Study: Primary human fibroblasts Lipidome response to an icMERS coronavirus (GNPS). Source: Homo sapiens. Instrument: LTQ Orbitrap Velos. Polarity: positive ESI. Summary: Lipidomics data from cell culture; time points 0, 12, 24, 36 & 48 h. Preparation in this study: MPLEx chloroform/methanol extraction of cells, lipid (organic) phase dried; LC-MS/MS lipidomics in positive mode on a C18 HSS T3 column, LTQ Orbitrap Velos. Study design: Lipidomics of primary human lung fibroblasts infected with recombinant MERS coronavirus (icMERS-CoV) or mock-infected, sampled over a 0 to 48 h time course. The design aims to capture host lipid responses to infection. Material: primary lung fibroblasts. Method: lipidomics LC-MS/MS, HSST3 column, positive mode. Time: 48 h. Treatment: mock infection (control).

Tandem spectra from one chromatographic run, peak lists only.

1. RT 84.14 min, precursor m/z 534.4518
strong (>30%): 415.861 474.873 492.881
medium (5-30%): 288.909 296.335 300.910 306.920 347.922 433.869 475.877

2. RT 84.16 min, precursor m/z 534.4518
strong (>30%): 475.316 516.608 517.548
medium (5-30%): 449.357 474.168 476.419 492.354 498.491 499.420 526.070

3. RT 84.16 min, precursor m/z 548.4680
strong (>30%): 109.101 133.086 271.051 274.808 298.189 305.132 346.661 368.080 419.125 529.689

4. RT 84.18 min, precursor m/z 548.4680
strong (>30%): 475.470 530.572 531.504
medium (5-30%): 471.511 490.485 504.256 513.349 529.748 532.233 540.158

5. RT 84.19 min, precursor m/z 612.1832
strong (>30%): 355.070 356.070 357.067
medium (5-30%): 149.045 221.084 239.095 285.010 299.062 301.059 417.035

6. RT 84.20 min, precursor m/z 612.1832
strong (>30%): 355.130 356.137 357.122
medium (5-30%): 221.209 281.074 283.187 579.257 593.700 594.613 595.411

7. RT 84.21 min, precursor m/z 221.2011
strong (>30%): 221.201
weak (<5%): 117.921 137.060 151.123 160.927 165.055 177.048 179.106 192.162 193.122

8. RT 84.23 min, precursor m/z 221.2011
strong (>30%): 132.996 151.193 161.177 163.179 165.120 175.208 177.228 193.202
medium (5-30%): 146.905 184.167

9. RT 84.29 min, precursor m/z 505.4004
strong (>30%): 487.456
medium (5-30%): 281.247 283.163 417.218 431.267 445.349 447.421 461.463 488.096 497.193

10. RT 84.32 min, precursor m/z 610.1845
strong (>30%): 355.070
medium (5-30%): 149.045 221.084 239.095 281.051 285.010 299.062 400.984 415.037 591.663

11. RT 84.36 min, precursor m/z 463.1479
strong (>30%): 446.212
medium (5-30%): 178.948 405.396 444.431 447.142
weak (<5%): 304.348 347.328 403.443 454.810

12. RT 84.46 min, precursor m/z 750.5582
strong (>30%): 732.787 733.787
medium (5-30%): 364.438 387.181 390.472 392.424 665.494 690.677 691.637 692.868

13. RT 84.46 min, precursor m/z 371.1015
strong (>30%): 285.009 355.069
medium (5-30%): 149.045 151.042 167.055 266.999 283.047 299.061 301.059 352.393

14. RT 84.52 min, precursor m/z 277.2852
strong (>30%): 132.119 146.126
medium (5-30%): 259.292
weak (<5%): 146.909 203.138 217.209 219.206 221.186 235.210

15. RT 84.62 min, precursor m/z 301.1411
strong (>30%): 240.281 241.159 283.241 284.218
medium (5-30%): 114.086 226.977 243.112 255.301 257.216 265.178

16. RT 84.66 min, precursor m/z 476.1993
strong (>30%): 459.195
medium (5-30%): 369.263 457.485
weak (<5%): 221.132 420.444 441.444 443.322

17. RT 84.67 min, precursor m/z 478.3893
strong (>30%): 322.915 360.839 419.852
medium (5-30%): 263.901 304.905
weak (<5%): 123.117 149.045 281.915 418.857 437.863

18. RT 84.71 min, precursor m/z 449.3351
strong (>30%): 141.170 142.092 290.152 291.263 431.408 433.177
medium (5-30%): 289.196 309.294 389.340 432.345

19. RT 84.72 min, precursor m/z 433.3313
strong (>30%): 98.984
medium (5-30%): 208.953 210.950 320.919
weak (<5%): 212.947 322.917

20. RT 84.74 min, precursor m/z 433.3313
strong (>30%): 275.168 320.936 322.923
medium (5-30%): 127.061 210.913 289.199 293.166 318.954 415.369 416.368

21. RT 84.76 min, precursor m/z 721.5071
strong (>30%): 184.073
medium (5-30%): 101.905 169.218 185.078 289.124 330.046 339.892 370.159 686.164 721.503

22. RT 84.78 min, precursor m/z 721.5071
strong (>30%): 661.718 685.655 702.824 703.679 704.720
medium (5-30%): 184.109 589.531 595.520 647.883 686.604

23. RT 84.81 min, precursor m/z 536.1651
strong (>30%): 149.045 281.051 299.062 415.036
medium (5-30%): 167.055 223.063 344.976 359.028 476.870 503.106

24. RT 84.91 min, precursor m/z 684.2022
strong (>30%): 149.045 221.084 225.043 285.009 341.018 355.069 359.028 552.607
medium (5-30%): 239.095 299.061

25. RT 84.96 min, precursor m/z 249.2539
strong (>30%): 118.123 132.138

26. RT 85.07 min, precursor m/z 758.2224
strong (>30%): 149.045 184.073 281.051 299.062 359.029
medium (5-30%): 221.084 225.043 341.018 355.069 415.036

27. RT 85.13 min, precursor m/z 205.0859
strong (>30%): 149.038 163.065 187.236
medium (5-30%): 95.122 121.151 145.102 164.034 168.851 177.213 188.122

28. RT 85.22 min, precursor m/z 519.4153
strong (>30%): 501.441 502.474
medium (5-30%): 281.003 431.403 445.378 459.497 461.376 477.336 483.388 503.284

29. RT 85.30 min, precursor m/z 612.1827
strong (>30%): 285.010 355.070 356.070 357.067
medium (5-30%): 149.045 221.084 239.095 287.007 299.062 301.059

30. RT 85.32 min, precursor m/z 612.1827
strong (>30%): 355.132 356.140 357.141
medium (5-30%): 371.206 373.159 579.261 593.660 594.676 595.467
weak (<5%): 283.211

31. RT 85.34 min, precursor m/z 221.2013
strong (>30%): 221.201
weak (<5%): 151.123 160.927 179.107 192.162

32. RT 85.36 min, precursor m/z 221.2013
strong (>30%): 203.178
medium (5-30%): 121.141 151.125 161.075 163.095 165.099 177.130 179.131 185.135 193.182

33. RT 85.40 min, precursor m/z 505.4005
strong (>30%): 487.490
medium (5-30%): 281.228 283.179 403.467 417.299 445.460 447.384 469.535 488.535 497.080

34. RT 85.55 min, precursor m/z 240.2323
strong (>30%): 181.174
medium (5-30%): 100.109 141.149 164.134 180.153 198.241 222.174 223.230
weak (<5%): 155.021 168.179

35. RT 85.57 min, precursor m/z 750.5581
strong (>30%): 364.327 387.043 390.423 626.774 732.845 733.748
medium (5-30%): 665.939 690.776 704.558 715.890

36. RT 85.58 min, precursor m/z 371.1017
strong (>30%): 149.045 285.009 355.070
medium (5-30%): 133.086 151.041 167.057 266.999 283.048 299.061 301.058

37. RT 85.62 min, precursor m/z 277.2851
strong (>30%): 132.144 146.124
medium (5-30%): 259.271
weak (<5%): 151.108 203.075 221.156 235.199 260.131

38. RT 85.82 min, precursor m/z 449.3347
strong (>30%): 141.067 142.134 289.280 290.201 291.272 431.453 433.270
medium (5-30%): 309.302 389.325 432.343

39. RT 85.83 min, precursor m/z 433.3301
strong (>30%): 98.984
medium (5-30%): 208.953 210.950 320.919
weak (<5%): 212.947 322.916

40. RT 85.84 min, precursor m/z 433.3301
strong (>30%): 320.965 322.962
medium (5-30%): 127.147 141.167 210.989 275.227 289.291 322.054 415.372 416.409

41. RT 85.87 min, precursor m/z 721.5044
strong (>30%): 595.515 661.722 663.577 702.737 703.734 704.639
medium (5-30%): 184.073 647.624 660.858 713.090

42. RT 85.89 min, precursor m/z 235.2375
strong (>30%): 118.123
medium (5-30%): 179.106
weak (<5%): 193.122 217.195

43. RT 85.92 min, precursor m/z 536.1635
strong (>30%): 149.045 281.051 299.062 415.037
medium (5-30%): 167.055 344.976 359.029 417.857 476.870 503.107

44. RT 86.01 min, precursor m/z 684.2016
strong (>30%): 149.045 221.084 225.043 285.009 341.017 359.028 552.607
medium (5-30%): 239.094 299.061 355.069

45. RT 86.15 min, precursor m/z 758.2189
strong (>30%): 149.045 184.073 281.051 299.062 359.028
medium (5-30%): 221.084 225.043 341.017 355.069 415.036

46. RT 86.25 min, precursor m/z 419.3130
strong (>30%): 127.065 275.084 401.341
medium (5-30%): 149.000 167.020 293.261 345.233 359.289 373.311 402.144

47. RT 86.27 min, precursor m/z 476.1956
strong (>30%): 459.162
medium (5-30%): 369.132 457.497
weak (<5%): 221.081 417.277 420.396 441.333 443.325

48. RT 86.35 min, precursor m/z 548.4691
strong (>30%): 125.991 133.086 173.791 184.003 260.298 354.924 450.029 450.450 503.602

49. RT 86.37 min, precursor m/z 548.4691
strong (>30%): 475.490 530.500 531.522
medium (5-30%): 417.423 471.355 488.412 489.442 490.407 513.420 539.770

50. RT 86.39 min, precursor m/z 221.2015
strong (>30%): 221.201
weak (<5%): 137.059 151.123 160.927 165.055 179.106 192.162 193.123

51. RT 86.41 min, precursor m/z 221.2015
strong (>30%): 118.138 153.039 161.198 164.974 175.186 204.225
medium (5-30%): 112.039 133.159 136.171 185.872

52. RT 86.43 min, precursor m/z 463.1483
strong (>30%): 446.033
medium (5-30%): 405.361 444.543
weak (<5%): 179.078 291.250 351.301 403.471 417.504 427.382 446.759

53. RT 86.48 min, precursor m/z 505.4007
strong (>30%): 487.590
medium (5-30%): 283.111 417.314 418.507 445.376 447.275 459.663 469.496 488.469 496.910

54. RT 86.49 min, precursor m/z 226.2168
strong (>30%): 100.126 166.123 167.163
medium (5-30%): 141.142 150.146 168.167 208.206 209.182
weak (<5%): 169.209 180.230

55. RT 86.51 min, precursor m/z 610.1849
strong (>30%): 285.010 355.070
medium (5-30%): 149.045 221.084 239.095 281.051 299.062 400.985 415.036 591.663

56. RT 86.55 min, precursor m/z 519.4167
strong (>30%): 501.475
medium (5-30%): 281.275 371.306 445.427 459.495 461.171 477.191 502.546 503.253 511.310

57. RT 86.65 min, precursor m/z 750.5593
strong (>30%): 364.309 387.195 390.386 674.651 690.314 731.940 732.736 733.743
medium (5-30%): 626.788 665.463

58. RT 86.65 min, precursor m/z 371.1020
strong (>30%): 149.045 285.010 355.070
medium (5-30%): 151.041 167.055 267.000 283.048 299.061 301.059 352.393

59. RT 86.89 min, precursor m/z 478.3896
strong (>30%): 460.513 461.393
medium (5-30%): 369.229 371.108 404.266 418.446 420.371 421.432 442.271 459.416

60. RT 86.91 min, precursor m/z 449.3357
strong (>30%): 141.154 290.210 291.216 431.399 433.207
medium (5-30%): 289.222 308.204 309.268 361.357 389.369

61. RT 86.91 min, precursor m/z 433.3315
strong (>30%): 98.984
medium (5-30%): 208.953 210.950
weak (<5%): 212.947 320.919 322.917

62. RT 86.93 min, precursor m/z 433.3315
strong (>30%): 275.131 320.990 322.991
medium (5-30%): 127.081 141.160 210.983 289.170 319.028 415.453 416.402

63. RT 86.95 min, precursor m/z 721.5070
strong (>30%): 661.629 663.607 686.650 702.793 703.826 704.718
medium (5-30%): 619.805 620.614 636.547 662.661

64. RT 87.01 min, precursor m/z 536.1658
strong (>30%): 149.045 281.051 299.062 415.037
medium (5-30%): 167.055 344.976 359.029 417.857 476.870 503.107

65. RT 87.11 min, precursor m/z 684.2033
strong (>30%): 149.045 221.084 225.043 285.009 341.017 359.028 552.607
medium (5-30%): 239.094 299.061 355.070

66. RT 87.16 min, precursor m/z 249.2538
strong (>30%): 118.123 132.138

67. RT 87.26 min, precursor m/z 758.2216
strong (>30%): 149.045 184.073 281.051 299.062 355.070 359.028 415.036
medium (5-30%): 221.084 341.017 429.089

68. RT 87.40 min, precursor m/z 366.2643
strong (>30%): 348.222 349.235
medium (5-30%): 211.138 279.174 306.303 307.151 309.259 320.370 330.313 331.394

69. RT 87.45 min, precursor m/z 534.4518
strong (>30%): 415.860 474.872 492.879
medium (5-30%): 269.233 288.907 300.907 306.920 320.919 347.922 475.872

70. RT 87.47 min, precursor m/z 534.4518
strong (>30%): 474.306 516.509 517.622
medium (5-30%): 385.298 416.032 475.170 476.373 492.655 498.462 499.587

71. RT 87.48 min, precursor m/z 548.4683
strong (>30%): 109.101 133.086 178.916 201.080 217.957 262.715 289.168 293.994 353.875 510.885

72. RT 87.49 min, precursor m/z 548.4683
strong (>30%): 475.520 490.476 530.610 531.496
medium (5-30%): 416.672 419.502 463.246 471.277 488.534 512.696

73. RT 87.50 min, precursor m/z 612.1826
strong (>30%): 355.070 356.070 357.067
medium (5-30%): 149.045 221.084 239.095 285.009 287.006 299.061 301.059

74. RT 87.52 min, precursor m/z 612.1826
strong (>30%): 355.084 356.069 357.088
medium (5-30%): 373.168 579.031 593.628 594.525 595.398
weak (<5%): 281.036 283.115

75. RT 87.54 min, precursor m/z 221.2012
strong (>30%): 104.036 113.141 125.116 151.038 161.134 165.164 175.229 204.260
medium (5-30%): 147.044 162.197

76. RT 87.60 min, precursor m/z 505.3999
strong (>30%): 487.548 497.092
medium (5-30%): 282.134 283.165 333.316 445.342 447.424 469.550 488.325 497.694

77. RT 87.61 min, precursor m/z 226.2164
strong (>30%): 86.107 141.105 166.105 167.160
medium (5-30%): 100.117 150.164 168.213 208.092 209.170
weak (<5%): 169.202

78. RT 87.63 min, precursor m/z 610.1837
strong (>30%): 355.070
medium (5-30%): 149.045 221.084 239.095 281.051 285.010 299.062 400.985 415.037 591.663

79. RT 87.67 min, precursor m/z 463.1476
strong (>30%): 446.042
medium (5-30%): 405.427
weak (<5%): 179.007 389.173 403.361 404.748 427.407 447.168

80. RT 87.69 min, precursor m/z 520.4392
strong (>30%): 502.565 503.428
medium (5-30%): 371.253 443.279 458.337 460.353 461.397 462.440 463.404 485.562

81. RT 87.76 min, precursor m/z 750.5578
strong (>30%): 364.275 390.394 732.770 733.719
medium (5-30%): 387.339 626.721 665.660 690.703 691.882 692.754

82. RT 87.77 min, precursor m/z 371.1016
strong (>30%): 149.045 285.009 355.070
medium (5-30%): 151.042 167.055 266.999 283.049 299.062 301.059 352.394

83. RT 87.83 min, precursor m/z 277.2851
strong (>30%): 132.115 146.137
medium (5-30%): 235.165 259.186
weak (<5%): 203.151 217.225 221.192 231.217 260.235

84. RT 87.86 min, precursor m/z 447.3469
strong (>30%): 141.108 289.189
medium (5-30%): 85.116 99.091 288.084 307.231 431.141
weak (<5%): 149.051 429.475

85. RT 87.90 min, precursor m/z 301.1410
strong (>30%): 283.247
medium (5-30%): 171.034 189.011 197.988 201.201 227.199 241.213 245.174 260.224 284.227

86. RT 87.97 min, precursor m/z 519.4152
strong (>30%): 501.499
medium (5-30%): 281.218 371.386 387.403 429.051 459.410 461.398 483.512 502.435 503.288

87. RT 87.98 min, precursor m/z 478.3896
strong (>30%): 322.914 360.839 419.853
medium (5-30%): 263.901 304.904 418.857
weak (<5%): 109.101 225.041 281.913 478.395

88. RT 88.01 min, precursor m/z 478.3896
strong (>30%): 460.324 461.259
medium (5-30%): 371.215 418.486
weak (<5%): 295.259 398.201 419.406 420.303 443.323 462.291

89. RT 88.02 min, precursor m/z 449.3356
strong (>30%): 289.218 290.253 291.274 431.512 433.253
medium (5-30%): 308.336 309.354 389.409 391.369 432.504

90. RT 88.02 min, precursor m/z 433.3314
strong (>30%): 98.984
medium (5-30%): 208.953 210.950
weak (<5%): 212.946 320.919 322.916

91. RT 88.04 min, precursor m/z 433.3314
strong (>30%): 321.028 322.969
medium (5-30%): 127.101 141.156 211.052 275.263 289.105 319.078 415.396 416.386

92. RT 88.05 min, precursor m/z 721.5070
strong (>30%): 184.073
medium (5-30%): 106.909 185.076 270.210 365.121 461.405 469.191 595.338 612.441 692.833

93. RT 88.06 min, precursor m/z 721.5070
strong (>30%): 595.605 661.723 663.605 675.729 702.998 703.723 704.797
medium (5-30%): 482.962 559.595 633.826

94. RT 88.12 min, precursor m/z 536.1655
strong (>30%): 149.045 281.051 299.062 415.036
medium (5-30%): 167.055 344.976 359.028 417.857 476.870 503.107

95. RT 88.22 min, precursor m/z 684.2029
strong (>30%): 149.045 221.084 225.043 285.010 341.018 359.029 552.608
medium (5-30%): 239.095 299.062 355.070

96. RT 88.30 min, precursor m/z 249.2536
strong (>30%): 118.123 132.138

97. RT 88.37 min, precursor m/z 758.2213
strong (>30%): 184.073 281.051 299.062 355.070 359.028 415.036
medium (5-30%): 149.045 221.084 341.018 429.089

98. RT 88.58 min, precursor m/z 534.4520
strong (>30%): 516.541 517.514
medium (5-30%): 377.144 385.301 416.007 431.927 474.054 474.792 475.700 498.561

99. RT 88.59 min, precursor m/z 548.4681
strong (>30%): 106.908 123.117 133.086 182.825 285.914 306.142 331.332 387.765 475.459 486.842

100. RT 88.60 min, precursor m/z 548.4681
strong (>30%): 475.342 530.565 531.464
medium (5-30%): 463.212 471.327 488.401 489.348 490.534 539.357 540.036

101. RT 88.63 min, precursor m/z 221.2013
strong (>30%): 203.206
medium (5-30%): 118.159 161.169 165.137 179.168 185.229
weak (<5%): 135.161 178.175

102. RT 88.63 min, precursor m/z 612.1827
strong (>30%): 149.045 221.084 239.095 285.009 286.009 287.006 299.061 301.058 355.069 357.067

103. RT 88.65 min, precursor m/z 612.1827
strong (>30%): 355.097 356.121 357.107
medium (5-30%): 221.128 283.090 373.196 579.163 594.755 595.550
weak (<5%): 281.146

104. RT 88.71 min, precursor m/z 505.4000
strong (>30%): 487.571
medium (5-30%): 283.113 417.439 445.446 446.481 447.217 469.442 488.532 489.205 497.029

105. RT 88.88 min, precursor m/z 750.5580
strong (>30%): 626.663 732.629
medium (5-30%): 364.338 387.118 390.446 392.323 690.671 692.831 707.589 733.579

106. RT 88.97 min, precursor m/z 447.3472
strong (>30%): 141.088 289.136
medium (5-30%): 85.118 99.087 307.253 431.212
weak (<5%): 149.021 429.420

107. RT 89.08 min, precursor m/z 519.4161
strong (>30%): 501.486
medium (5-30%): 281.261 387.441 445.373 459.391 461.484 473.472 483.469 502.368 503.273

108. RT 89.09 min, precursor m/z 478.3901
strong (>30%): 322.914 360.838 419.852
medium (5-30%): 109.101 263.900 304.903
weak (<5%): 123.117 151.041 418.852 437.862

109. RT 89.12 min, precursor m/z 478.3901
strong (>30%): 460.443 461.281
medium (5-30%): 371.200 402.315 418.292 419.367 420.138 421.118 436.381 443.333

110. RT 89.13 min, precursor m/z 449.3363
strong (>30%): 141.147 289.170 290.204 291.302 431.529 433.276
medium (5-30%): 308.262 309.273 389.330 432.451

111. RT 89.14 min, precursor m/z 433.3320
strong (>30%): 98.984
medium (5-30%): 208.953 210.950
weak (<5%): 212.947 320.919 322.917

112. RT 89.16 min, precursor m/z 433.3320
strong (>30%): 320.959 322.972
medium (5-30%): 127.101 141.114 209.082 275.170 289.259 319.016 415.417 416.326

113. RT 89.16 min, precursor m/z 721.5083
strong (>30%): 184.073
medium (5-30%): 123.041 185.076 209.168 255.059 298.019 315.969 594.353 629.383 642.885

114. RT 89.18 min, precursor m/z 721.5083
strong (>30%): 661.391 663.701 702.969 703.759 704.803
medium (5-30%): 379.116 594.567 678.661 685.793 705.591

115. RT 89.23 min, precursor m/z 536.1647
strong (>30%): 149.045 281.051 299.062 415.036
medium (5-30%): 167.055 344.976 359.028 417.857 476.870 503.106

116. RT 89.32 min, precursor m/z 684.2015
strong (>30%): 149.045 221.084 225.042 285.009 341.017 359.028 552.607
medium (5-30%): 239.094 299.061 355.069

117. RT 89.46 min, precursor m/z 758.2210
strong (>30%): 149.045 184.073 281.051 299.062 359.028
medium (5-30%): 221.084 225.043 341.018 355.070 415.036

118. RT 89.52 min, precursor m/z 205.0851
strong (>30%): 145.168 149.048 163.056 187.175 188.108
medium (5-30%): 120.993 147.017 159.125 164.020 177.080
